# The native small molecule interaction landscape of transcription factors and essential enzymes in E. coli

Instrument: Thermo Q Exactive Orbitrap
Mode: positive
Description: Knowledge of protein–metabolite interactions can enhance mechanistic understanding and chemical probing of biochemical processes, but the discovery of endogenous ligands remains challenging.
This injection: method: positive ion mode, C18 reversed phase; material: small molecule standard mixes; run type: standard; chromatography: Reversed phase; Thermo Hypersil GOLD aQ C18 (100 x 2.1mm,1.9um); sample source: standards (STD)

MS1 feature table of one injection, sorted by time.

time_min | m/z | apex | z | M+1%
4.93 | 239.059 | 3.2e4 | - | -
4.93 | 227.022 | 3.2e4 | - | -
4.93 | 375.217 | 3.1e4 | - | -
4.93 | 181.071 | 3.1e4 | - | -
4.93 | 297.046 | 3.1e4 | - | -
4.93 | 193.131 | 2.9e4 | - | -
4.93 | 153.128 | 2.5e4 | - | -
4.93 | 259.116 | 2.3e4 | - | -
4.93 | 165.164 | 1.8e4 | - | -
4.95 | 399.251 | 9.6e4 | - | -
4.95 | 243.113 | 8.9e4 | - | -
4.95 | 355.249 | 5.3e4 | - | -
4.97 | 256.235 | 2.4e4 | - | -
4.97 | 369.263 | 2.1e4 | - | -
4.97 | 319.245 | 2.1e4 | - | -
4.98 | 206.167 | 1.9e5 | - | -
4.98 | 349.182 | 6.2e4 | - | -
5.00 | 244.227 | 1.2e5 | - | -
5.00 | 339.289 | 4.1e4 | - | -
5.00 | 371.163 | 3.0e4 | - | -
5.00 | 344.228 | 2.6e4 | - | -
5.02 | 265.216 | 5.7e4 | - | -
5.02 | 519.144 | 5.7e4 | - | -
5.02 | 464.374 | 3.4e4 | - | -
5.02 | 379.246 | 3.3e4 | - | -
5.04 | 257.211 | 5.4e4 | - | -
5.04 | 297.205 | 3.7e4 | - | -
5.04 | 300.290 | 2.6e4 | - | -
5.04 | 211.095 | 2.4e4 | - | -
5.06 | 275.201 | 2.4e5 | - | -
5.06 | 310.238 | 1.9e5 | - | -
5.06 | 247.169 | 1.8e5 | - | -
5.06 | 369.279 | 1.7e5 | - | -
5.06 | 387.289 | 1.3e5 | - | -
5.06 | 243.211 | 1.2e5 | - | -
5.06 | 215.180 | 1.1e5 | - | -
5.06 | 257.226 | 1.1e5 | - | -
5.06 | 221.154 | 1.0e5 | - | -
5.06 | 483.196 | 1.0e5 | - | -
5.06 | 181.086 | 1.0e5 | - | -
